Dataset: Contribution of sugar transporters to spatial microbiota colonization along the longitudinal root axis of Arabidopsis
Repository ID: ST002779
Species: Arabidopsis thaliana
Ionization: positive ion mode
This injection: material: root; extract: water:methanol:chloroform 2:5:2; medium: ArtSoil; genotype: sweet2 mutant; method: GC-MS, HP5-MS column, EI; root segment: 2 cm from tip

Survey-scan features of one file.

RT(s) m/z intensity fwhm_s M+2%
1148 281.0 5.2e4 2 18
1148 221.1 5.1e4 2 14
1148 429.1 2.8e4 2 29
1148 295.1 1.5e4 2 20
1148 341.0 1.3e4 2 28
1148 503.2 1.3e4 2 -
1171 186.1 9.5e3 2 8
1197 361.2 2.0e5 2 15
1197 73.1 1.3e5 2 -
1197 217.1 8.1e4 2 11
1197 271.1 2.8e4 2 14
1197 169.0 2.6e4 2 9
1197 103.0 2.3e4 2 -
1197 129.0 2.1e4 2 -
1197 243.1 1.7e4 2 -
1197 319.1 1.2e4 2 -
1197 204.1 9.8e3 2 -
1197 205.1 9.7e3 2 -
1198 355.1 7.0e4 2 23
1198 221.1 6.6e4 2 14
1198 281.0 5.9e4 2 18
1198 429.1 5.0e4 2 -
1198 437.2 3.0e4 2 22
1198 295.1 2.0e4 2 21
1198 341.0 1.6e4 2 24
1198 431.1 1.5e4 2 14
1198 451.2 1.2e4 2 23
1198 267.0 1.1e4 2 -
1198 369.1 9.9e3 2 21
1198 503.2 1.1e4 2 -
1201 239.2 1.0e4 2 -
1206 239.2 1.3e4 2 5
1207 204.1 1.1e4 2 -
1234 112.1 1.0e4 2 -
1234 185.1 3.2e4 1 -
1234 70.1 1.0e4 2 -
1234 71.1 9.2e3 2 -
1235 361.2 1.3e4 2 19
1240 204.1 1.0e4 2 -
1244 221.1 5.9e4 2 16
